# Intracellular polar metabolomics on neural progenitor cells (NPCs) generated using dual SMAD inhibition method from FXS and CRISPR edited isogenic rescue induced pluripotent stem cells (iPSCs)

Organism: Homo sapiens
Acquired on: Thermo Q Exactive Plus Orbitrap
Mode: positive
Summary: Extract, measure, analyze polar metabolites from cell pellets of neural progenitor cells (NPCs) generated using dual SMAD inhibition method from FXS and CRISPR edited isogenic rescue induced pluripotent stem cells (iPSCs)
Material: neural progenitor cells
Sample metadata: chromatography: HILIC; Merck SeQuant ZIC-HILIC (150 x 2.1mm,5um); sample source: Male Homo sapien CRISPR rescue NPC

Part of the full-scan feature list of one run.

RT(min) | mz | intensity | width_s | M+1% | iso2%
6.39 | 81.045 | 4.1e5 | 39 | - | -
6.39 | 91.055 | 2.0e5 | 26 | - | -
6.39 | 190.097 | 1.3e5 | 62 | - | -
6.39 | 155.154 | 1.3e5 | 59 | - | -
6.39 | 130.098 | 6.8e4 | 43 | - | -
6.39 | 313.176 | 6.2e4 | 10 | - | -
6.39 | 232.154 | 5.4e4 | 13 | - | -
6.42 | 197.128 | 3.8e5 | 82 | - | -
6.42 | 201.123 | 3.2e5 | 113 | - | -
6.42 | 225.131 | 3.1e5 | 112 | - | -
6.42 | 142.097 | 2.6e5 | 100 | - | -
6.42 | 150.077 | 2.5e5 | 19 | - | -
6.42 | 137.071 | 2.4e5 | 95 | - | -
6.42 | 166.072 | 2.3e5 | 14 | - | -
6.42 | 332.331 | 1.9e5 | 6 | - | -
6.42 | 198.124 | 1.9e5 | 50 | - | -
6.42 | 170.092 | 8.9e4 | 29 | - | -
6.42 | 174.076 | 8.0e4 | 26 | - | -
6.42 | 236.139 | 6.6e4 | 32 | - | -
6.42 | 520.508 | 6.4e4 | 34 | - | -
6.42 | 348.070 | 6.4e4 | 9 | - | -
6.42 | 196.144 | 5.7e4 | 20 | - | -
6.42 | 172.144 | 5.7e4 | 7 | - | -
6.42 | 284.331 | 5.1e4 | 22 | - | -
6.44 | 148.087 | 9.8e4 | 72 | - | -
6.44 | 227.102 | 7.0e4 | 55 | - | -
6.44 | 207.076 | 6.1e4 | 22 | - | -
6.44 | 196.097 | 5.9e4 | 9 | - | -
6.44 | 160.108 | 5.3e4 | 9 | - | -
6.46 | 162.050 | 1.3e5 | 13 | - | -
6.46 | 208.133 | 9.7e4 | 105 | - | -
6.46 | 158.117 | 9.1e4 | 36 | - | -
6.46 | 178.097 | 8.7e4 | 65 | - | -
6.46 | 147.092 | 7.0e4 | 52 | - | -
6.46 | 226.107 | 6.1e4 | 30 | - | -
6.46 | 207.113 | 5.2e4 | 7 | - | -
6.49 | 172.116 | 3.2e5 | 275 | - | -
6.49 | 118.083 | 1.9e5 | 13 | - | -
6.49 | 208.108 | 1.1e5 | 75 | - | -
6.49 | 156.077 | 7.9e4 | 42 | - | -
6.49 | 228.134 | 7.6e4 | 43 | - | -
6.49 | 202.155 | 6.6e4 | 20 | - | -
6.49 | 203.102 | 6.4e4 | 20 | - | -
6.51 | 99.056 | 1.4e5 | 116 | - | -
6.51 | 207.124 | 6.7e4 | 9 | - | -
6.51 | 400.244 | 5.5e4 | 42 | - | -
6.54 | 177.095 | 6.3e4 | 46 | - | -
6.56 | 193.097 | 3.2e5 | 53 | - | -
6.56 | 99.092 | 2.8e5 | 103 | - | -
6.56 | 155.081 | 2.8e5 | 110 | - | -
6.56 | 230.150 | 2.3e5 | 102 | - | -
6.56 | 142.050 | 1.7e5 | 70 | - | -
6.56 | 121.076 | 1.6e5 | 63 | - | -
6.56 | 210.124 | 1.4e5 | 53 | - | -
6.56 | 142.106 | 1.4e5 | 79 | - | -
6.56 | 237.196 | 1.2e5 | 83 | - | -
6.56 | 163.098 | 1.0e5 | 85 | - | -
6.56 | 177.113 | 5.9e4 | 40 | - | -
6.56 | 177.066 | 5.5e4 | 16 | - | -
6.58 | 167.118 | 1.8e5 | 82 | - | -
6.58 | 167.093 | 9.8e4 | 115 | - | -
6.58 | 348.070 | 8.6e4 | 10 | - | -
6.58 | 119.086 | 8.5e4 | 59 | - | -
6.58 | 212.105 | 8.3e4 | 13 | - | -
6.58 | 150.112 | 7.8e4 | 57 | - | -
6.58 | 170.065 | 6.6e4 | 16 | - | -
6.58 | 196.108 | 5.8e4 | 14 | - | -
6.61 | 157.170 | 8.1e4 | 92 | - | -
6.61 | 218.129 | 5.6e4 | 50 | - | -
6.63 | 158.129 | 2.8e5 | 92 | - | -
6.63 | 116.057 | 1.8e5 | 7 | - | -
6.63 | 220.108 | 7.0e4 | 23 | - | -
6.63 | 313.176 | 6.3e4 | 20 | - | -
6.63 | 106.053 | 6.1e4 | 26 | - | -
6.63 | 224.139 | 5.9e4 | 13 | - | -
6.63 | 383.217 | 5.8e4 | 23 | - | -
6.63 | 119.092 | 5.1e4 | 10 | - | -
6.63 | 156.065 | 4.9e4 | 9 | - | -
6.66 | 116.060 | 1.9e5 | 16 | - | -
6.66 | 378.132 | 1.5e5 | 17 | - | -
6.66 | 297.079 | 6.5e4 | 7 | - | -
6.66 | 333.168 | 5.4e4 | 10 | - | -
6.68 | 116.065 | 3.5e5 | 16 | - | -
6.68 | 116.083 | 2.4e5 | 10 | - | -
6.68 | 194.048 | 2.2e5 | 13 | - | -
6.68 | 183.160 | 9.0e4 | 76 | - | -
6.68 | 120.081 | 7.5e4 | 26 | - | -
6.70 | 160.034 | 3.9e5 | 14 | - | -
6.70 | 225.144 | 1.5e5 | 23 | - | -
6.70 | 280.186 | 1.3e5 | 40 | - | -
6.70 | 268.186 | 1.3e5 | 23 | - | -
6.70 | 247.106 | 1.2e5 | 53 | - | -
6.70 | 283.132 | 9.4e4 | 16 | - | -
6.70 | 220.093 | 7.8e4 | 10 | - | -
6.70 | 136.097 | 6.9e4 | 29 | - | -
6.70 | 82.066 | 6.6e4 | 19 | - | -
6.70 | 207.113 | 6.5e4 | 21 | - | -
6.70 | 261.131 | 5.8e4 | 21 | - | -
6.73 | 198.112 | 2.8e5 | 14 | - | -
6.73 | 255.155 | 2.1e5 | 33 | - | -
6.73 | 327.158 | 1.3e5 | 11 | - | -
6.73 | 216.084 | 1.2e5 | 11 | - | -
6.73 | 216.123 | 1.1e5 | 19 | - | -
6.73 | 150.091 | 1.0e5 | 44 | - | -
6.73 | 178.086 | 9.7e4 | 52 | - | -
6.73 | 445.164 | 7.8e4 | 14 | - | -
6.73 | 238.118 | 6.7e4 | 11 | - | -
6.73 | 75.056 | 6.6e4 | 13 | - | -
6.73 | 130.134 | 5.2e4 | 16 | - | -
6.75 | 111.044 | 2.3e5 | 14 | - | -
6.75 | 235.080 | 1.4e5 | 59 | - | -
6.75 | 138.091 | 1.2e5 | 42 | - | -
6.75 | 161.128 | 9.3e4 | 80 | - | -
6.75 | 101.116 | 8.9e4 | 16 | - | -
6.75 | 212.085 | 8.6e4 | 23 | - | -
6.75 | 95.050 | 8.5e4 | 14 | - | -
6.75 | 200.092 | 7.9e4 | 75 | - | -
6.75 | 230.102 | 6.4e4 | 59 | - | -
6.77 | 146.165 | 3.2e5 | 96 | - | -
6.77 | 116.084 | 2.2e5 | 10 | - | -
6.77 | 162.091 | 1.4e5 | 13 | - | -
6.77 | 144.138 | 1.2e5 | 119 | - | -
6.77 | 189.160 | 1.1e5 | 87 | - | -
6.77 | 142.086 | 1.1e5 | 34 | - | -
6.77 | 169.072 | 9.0e4 | 23 | - | -
6.77 | 128.082 | 7.5e4 | 73 | - | -
6.77 | 196.097 | 7.5e4 | 9 | - | -
6.77 | 405.199 | 7.5e4 | 13 | - | -
6.77 | 188.139 | 7.0e4 | 11 | - | -
6.77 | 365.157 | 6.7e4 | 11 | - | -
6.77 | 234.134 | 6.5e4 | 39 | - | -
6.77 | 117.066 | 6.5e4 | 36 | - | -
6.77 | 388.254 | 5.9e4 | 10 | - | -
6.77 | 371.122 | 5.4e4 | 13 | - | -
6.80 | 119.049 | 3.2e5 | 17 | - | -
6.80 | 91.055 | 3.1e5 | 31 | - | -
6.80 | 241.154 | 2.6e5 | 14 | - | -
6.80 | 226.045 | 2.1e5 | 14 | - | -
6.80 | 132.149 | 1.6e5 | 67 | - | -
6.80 | 153.139 | 1.3e5 | 29 | - | -
6.80 | 135.092 | 1.3e5 | 100 | - | -
6.80 | 236.072 | 1.1e5 | 19 | - | -
6.80 | 137.082 | 1.1e5 | 46 | - | -
6.80 | 121.065 | 8.5e4 | 19 | - | -
6.80 | 186.160 | 7.5e4 | 72 | - | -
6.80 | 122.096 | 7.3e4 | 69 | - | -
6.80 | 214.126 | 7.2e4 | 46 | - | -
6.80 | 181.133 | 6.8e4 | 31 | - | -
6.80 | 118.092 | 6.3e4 | 16 | - | -
6.80 | 168.102 | 6.3e4 | 14 | - | -
6.82 | 144.113 | 3.5e5 | 86 | - | -
6.82 | 147.044 | 2.5e5 | 14 | - | -
6.82 | 223.165 | 1.8e5 | 130 | - | -
6.82 | 191.187 | 1.5e5 | 93 | - | -
6.82 | 180.113 | 1.4e5 | 53 | - | -
6.82 | 116.057 | 1.2e5 | 13 | - | -
6.82 | 96.064 | 8.4e4 | 96 | - | -
6.82 | 149.107 | 8.4e4 | 34 | - | -
6.82 | 157.045 | 8.0e4 | 21 | - | -
6.82 | 200.139 | 7.2e4 | 63 | - | -
6.82 | 206.092 | 6.6e4 | 9 | - | -
6.85 | 114.103 | 4.6e5 | 95 | - | -
6.85 | 119.118 | 1.5e5 | 103 | - | -
6.85 | 156.149 | 1.3e5 | 50 | - | -
6.85 | 204.179 | 9.2e4 | 46 | - | -
6.85 | 206.103 | 8.0e4 | 27 | - | -
6.85 | 88.095 | 8.0e4 | 75 | - | -
6.85 | 136.112 | 7.7e4 | 19 | - | -
6.85 | 224.139 | 6.3e4 | 21 | - | -
6.85 | 210.133 | 6.3e4 | 29 | - | -
6.85 | 115.050 | 5.3e4 | 26 | - | -
6.87 | 246.112 | 7.6e4 | 13 | - | -
6.87 | 156.991 | 7.2e4 | 56 | - | -
6.87 | 147.092 | 6.8e4 | 11 | - | -
6.87 | 116.127 | 6.6e4 | 29 | - | -
6.89 | 220.118 | 7.1e4 | 7 | - | -
6.89 | 103.087 | 5.2e4 | 19 | - | -
6.92 | 193.155 | 1.5e5 | 103 | - | -
6.92 | 262.077 | 1.4e5 | 20 | - | -
6.92 | 256.069 | 1.1e5 | 16 | - | -
6.92 | 72.045 | 7.1e4 | 23 | - | -
6.92 | 147.149 | 6.7e4 | 27 | - | -
6.94 | 127.106 | 1.1e5 | 77 | - | -
6.94 | 174.103 | 1.1e5 | 57 | - | -
6.94 | 332.331 | 1.0e5 | 11 | - | -
6.94 | 117.139 | 8.8e4 | 85 | - | -
6.94 | 163.144 | 7.8e4 | 56 | - | -
6.94 | 112.112 | 7.4e4 | 66 | - | -
6.97 | 85.076 | 4.0e5 | 106 | - | -
6.97 | 124.041 | 8.7e4 | 93 | - | -
6.97 | 248.233 | 8.1e4 | 83 | - | -
6.97 | 177.095 | 8.1e4 | 16 | - | -
6.97 | 228.134 | 7.8e4 | 7 | - | -
6.97 | 310.114 | 7.5e4 | 16 | - | -
6.97 | 183.080 | 7.1e4 | 46 | - | -
6.97 | 184.060 | 6.9e4 | 10 | - | -
6.97 | 163.123 | 6.7e4 | 23 | - | -
6.97 | 200.103 | 5.9e4 | 9 | - | -
6.97 | 242.284 | 5.8e4 | 6 | - | -
6.97 | 147.055 | 5.5e4 | 14 | - | -
6.97 | 236.139 | 5.0e4 | 9 | - | -
6.99 | 201.087 | 3.0e5 | 17 | - | -
6.99 | 130.050 | 2.3e5 | 19 | - | -
6.99 | 147.076 | 2.2e5 | 16 | - | -
6.99 | 229.154 | 8.9e4 | 10 | - | -
6.99 | 282.202 | 6.7e4 | 14 | - | -
6.99 | 249.102 | 6.1e4 | 10 | - | -
6.99 | 223.144 | 6.0e4 | 11 | - | -
6.99 | 211.144 | 4.4e4 | 11 | - | -
7.01 | 89.108 | 3.2e5 | 87 | - | -
7.01 | 255.101 | 1.6e5 | 17 | - | -
7.01 | 105.122 | 1.3e5 | 69 | - | -
7.01 | 179.154 | 1.2e5 | 39 | - | -
7.01 | 146.154 | 1.0e5 | 16 | - | -
7.01 | 207.017 | 6.5e4 | 11 | - | -
7.01 | 165.138 | 6.2e4 | 17 | - | -
7.04 | 166.097 | 4.3e5 | 11 | - | -
7.04 | 128.954 | 2.5e5 | 24 | - | -
7.04 | 146.135 | 2.4e5 | 9 | - | -
7.04 | 146.131 | 1.3e5 | 17 | - | -
7.04 | 264.191 | 1.2e5 | 54 | - | -
7.04 | 202.155 | 8.4e4 | 24 | - | -
7.04 | 160.181 | 8.3e4 | 85 | - | -
7.04 | 179.129 | 5.2e4 | 19 | - | -
7.06 | 164.067 | 2.3e5 | 95 | - | -
7.06 | 163.109 | 1.4e5 | 14 | - | -
7.06 | 280.983 | 7.1e4 | 11 | - | -
7.08 | 97.992 | 3.7e5 | 95 | - | -
7.08 | 210.196 | 2.7e5 | 117 | - | -
7.08 | 350.101 | 9.5e4 | 9 | - | -
7.08 | 89.071 | 8.0e4 | 125 | - | -
7.08 | 203.223 | 5.9e4 | 16 | - | -
7.11 | 263.196 | 3.5e5 | 16 | - | -
7.11 | 228.232 | 1.2e5 | 150 | - | -
7.11 | 106.100 | 1.0e5 | 73 | - | -
7.11 | 139.988 | 5.7e4 | 13 | - | -
7.11 | 227.139 | 5.3e4 | 13 | - | -
7.13 | 146.108 | 2.0e5 | 16 | - | -
7.13 | 209.149 | 1.1e5 | 13 | - | -
7.13 | 252.191 | 1.1e5 | 56 | - | -
7.13 | 160.133 | 7.2e4 | 13 | - | -
7.13 | 136.097 | 7.0e4 | 39 | - | -
7.13 | 142.123 | 6.5e4 | 67 | - | -
7.13 | 278.247 | 6.2e4 | 23 | - | -
7.13 | 145.985 | 5.5e4 | 9 | - | -
7.16 | 162.105 | 3.1e5 | 9 | - | -
7.16 | 452.880 | 1.0e5 | 80 | - | -
7.16 | 162.122 | 1.0e5 | 10 | - | -
7.16 | 87.100 | 8.7e4 | 17 | - | -
7.16 | 156.077 | 8.1e4 | 27 | - | -
7.16 | 170.096 | 7.9e4 | 50 | - | -
7.16 | 171.117 | 6.6e4 | 11 | - | -
7.18 | 162.103 | 2.0e5 | 87 | - | -
7.18 | 294.202 | 1.5e5 | 43 | - | -
7.18 | 182.165 | 1.4e5 | 160 | - | -
7.18 | 130.106 | 1.3e5 | 89 | - | -
7.18 | 810.131 | 1.0e5 | 7 | - | -
7.18 | 125.038 | 9.7e4 | 95 | - | -
7.18 | 89.116 | 8.3e4 | 17 | - | -
7.18 | 147.149 | 7.2e4 | 10 | - | -
7.18 | 183.080 | 5.7e4 | 9 | - | -
7.18 | 201.160 | 5.2e4 | 11 | - | -
7.18 | 172.144 | 4.6e4 | 7 | - | -
7.18 | 177.138 | 4.5e4 | 17 | - | -
7.18 | 200.058 | 4.4e4 | 10 | - | -
7.20 | 173.092 | 2.7e5 | 20 | - | -
7.20 | 149.107 | 1.0e5 | 21 | - | -
7.20 | 203.052 | 8.9e4 | 17 | - | -
7.20 | 146.094 | 8.7e4 | 20 | - | -
7.20 | 137.107 | 8.5e4 | 105 | - | -
7.20 | 116.090 | 6.8e4 | 26 | - | -
7.23 | 128.118 | 3.6e5 | 95 | - | -
7.23 | 213.160 | 8.1e4 | 119 | - | -
7.25 | 118.082 | 1.7e5 | 7 | - | -
7.25 | 416.373 | 1.4e5 | 89 | - | -
7.25 | 220.133 | 8.8e4 | 43 | - | -
7.25 | 296.045 | 8.7e4 | 13 | - | -
7.25 | 292.035 | 8.5e4 | 13 | - | -
7.25 | 339.264 | 7.2e4 | 16 | - | -
7.25 | 122.096 | 6.7e4 | 34 | - | -
7.25 | 173.201 | 6.4e4 | 30 | - | -
7.25 | 196.097 | 5.7e4 | 13 | - | -
7.25 | 122.060 | 5.3e4 | 19 | - | -
7.27 | 385.128 | 1.4e5 | 14 | - | -
7.27 | 101.017 | 1.1e5 | 13 | - | -
7.27 | 140.126 | 1.1e5 | 52 | - | -
7.27 | 175.108 | 6.4e4 | 49 | - | -
7.27 | 163.123 | 6.0e4 | 10 | - | -
7.27 | 149.026 | 5.4e4 | 11 | - | -
7.27 | 207.017 | 5.1e4 | 36 | - | -
7.27 | 205.097 | 4.4e4 | 9 | - | -
7.30 | 150.128 | 1.5e5 | 27 | - | -
7.30 | 80.948 | 1.4e5 | 42 | - | -
7.30 | 150.112 | 7.5e4 | 43 | - | -
7.30 | 160.062 | 5.4e4 | 14 | - | -
7.30 | 220.925 | 5.3e4 | 23 | - | -
7.30 | 181.133 | 5.2e4 | 17 | - | -
7.30 | 163.144 | 5.2e4 | 11 | - | -
7.30 | 128.107 | 4.4e4 | 11 | - | -
7.32 | 166.097 | 4.6e5 | 27 | - | -
7.32 | 166.053 | 3.0e5 | 14 | - | -
7.32 | 284.196 | 1.9e5 | 13 | - | -
7.32 | 161.165 | 1.7e5 | 32 | - | -
7.32 | 428.275 | 1.6e5 | 19 | - | -
7.32 | 228.134 | 8.3e4 | 24 | - | -
7.32 | 198.112 | 6.0e4 | 32 | - | -
7.32 | 209.128 | 5.8e4 | 19 | - | -
7.32 | 236.139 | 5.1e4 | 17 | - | -
7.32 | 207.124 | 3.9e4 | 9 | - | -
7.35 | 150.077 | 2.3e5 | 64 | - | -
7.35 | 203.102 | 9.7e4 | 29 | - | -
7.35 | 313.175 | 8.3e4 | 19 | - | -
7.35 | 332.331 | 7.1e4 | 17 | - | -
7.35 | 225.123 | 7.1e4 | 42 | - | -
7.35 | 154.072 | 6.9e4 | 10 | - | -
7.35 | 147.091 | 6.9e4 | 7 | - | -
7.35 | 251.096 | 6.3e4 | 10 | - | -
7.35 | 161.096 | 6.1e4 | 21 | - | -
7.35 | 82.945 | 6.0e4 | 11 | - | -
7.35 | 118.092 | 5.7e4 | 23 | - | -
7.35 | 230.102 | 5.6e4 | 33 | - | -
7.35 | 196.015 | 5.5e4 | 10 | - | -
7.37 | 194.085 | 3.5e5 | 22 | - | -
7.37 | 255.101 | 2.7e5 | 9 | - | -
7.37 | 344.091 | 2.3e5 | 11 | - | -
7.37 | 137.071 | 2.1e5 | 23 | - | -
7.37 | 261.126 | 1.6e5 | 16 | - | -
7.37 | 140.071 | 1.2e5 | 19 | - | -
7.37 | 333.168 | 1.2e5 | 11 | - | -
7.37 | 215.139 | 7.4e4 | 17 | - | -
7.37 | 279.118 | 7.3e4 | 7 | - | -
7.37 | 164.082 | 7.1e4 | 19 | - | -
7.37 | 204.179 | 6.8e4 | 26 | - | -
7.37 | 202.155 | 5.3e4 | 10 | - | -
7.39 | 247.057 | 3.5e5 | 11 | - | -
7.39 | 189.087 | 2.0e5 | 19 | - | -
7.39 | 172.060 | 1.7e5 | 14 | - | -
7.39 | 150.102 | 1.2e5 | 21 | - | -
7.39 | 259.092 | 1.2e5 | 9 | - | -
7.39 | 269.039 | 9.4e4 | 7 | - | -
7.39 | 316.190 | 7.4e4 | 10 | - | -
7.39 | 153.121 | 6.9e4 | 9 | - | -
7.39 | 248.169 | 6.5e4 | 21 | - | -
7.39 | 165.066 | 6.4e4 | 13 | - | -
7.39 | 234.133 | 6.4e4 | 10 | - | -
7.39 | 161.071 | 6.0e4 | 13 | - | -
7.39 | 400.244 | 5.2e4 | 24 | - | -
7.42 | 380.165 | 2.3e5 | 11 | - | -
7.42 | 204.086 | 2.0e5 | 24 | - | -
7.42 | 297.111 | 1.3e5 | 11 | - | -
7.42 | 253.147 | 1.3e5 | 24 | - | -
7.42 | 207.098 | 1.0e5 | 11 | - | -
7.42 | 188.092 | 9.3e4 | 60 | - | -
7.42 | 98.984 | 8.6e4 | 7 | - | -
7.42 | 270.148 | 8.3e4 | 14 | - | -
7.42 | 128.126 | 6.2e4 | 9 | - | -
7.42 | 226.107 | 5.1e4 | 14 | - | -
7.42 | 479.191 | 4.6e4 | 11 | - | -
7.44 | 180.087 | 1.8e5 | 29 | - | -
7.44 | 222.116 | 1.1e5 | 30 | - | -
7.44 | 122.077 | 7.0e4 | 22 | - | -
7.44 | 283.175 | 6.1e4 | 10 | - | -
7.44 | 117.066 | 6.0e4 | 13 | - | -
7.44 | 124.052 | 5.3e4 | 10 | - | -
7.47 | 158.154 | 3.3e5 | 30 | - | -
7.47 | 212.103 | 2.1e5 | 32 | - | -
7.47 | 236.150 | 6.5e4 | 13 | - | -
7.47 | 178.114 | 5.4e4 | 13 | - | -
7.49 | 158.981 | 1.5e5 | 26 | - | -
7.49 | 383.217 | 7.3e4 | 40 | - | -
7.49 | 264.108 | 6.9e4 | 10 | - | -
7.49 | 103.087 | 3.9e4 | 11 | - | -
7.51 | 156.984 | 3.6e5 | 26 | - | -
7.51 | 262.128 | 2.4e5 | 10 | - | -
7.51 | 213.094 | 1.9e5 | 30 | - | -
7.51 | 138.055 | 1.3e5 | 44 | - | -
7.51 | 287.060 | 1.3e5 | 10 | - | -
7.51 | 304.086 | 1.3e5 | 16 | - | -
7.51 | 212.109 | 1.0e5 | 17 | - | -
7.51 | 115.958 | 5.8e4 | 19 | - | -
7.51 | 212.063 | 5.7e4 | 10 | - | -
7.54 | 267.137 | 2.2e5 | 14 | - | -
7.54 | 147.065 | 1.1e5 | 14 | - | -
7.54 | 282.119 | 9.8e4 | 39 | - | -
7.54 | 230.186 | 8.2e4 | 19 | - | -
7.54 | 322.106 | 5.9e4 | 9 | - | -
7.54 | 196.133 | 4.7e4 | 9 | - | -
7.54 | 89.060 | 3.6e4 | 13 | - | -
7.56 | 183.086 | 2.0e5 | 14 | - | -
7.56 | 165.076 | 1.7e5 | 16 | - | -
7.56 | 83.050 | 9.5e4 | 27 | - | -
7.59 | 119.049 | 1.5e5 | 16 | - | -
7.59 | 129.055 | 1.5e5 | 19 | - | -
7.59 | 152.057 | 1.4e5 | 37 | - | -
7.59 | 200.007 | 1.1e5 | 24 | - | -
7.59 | 156.065 | 1.0e5 | 20 | - | -
7.59 | 505.047 | 9.0e4 | 10 | - | -
7.59 | 607.060 | 9.0e4 | 11 | - | -
7.59 | 554.056 | 8.4e4 | 7 | - | -
7.59 | 232.043 | 6.2e4 | 9 | - | -
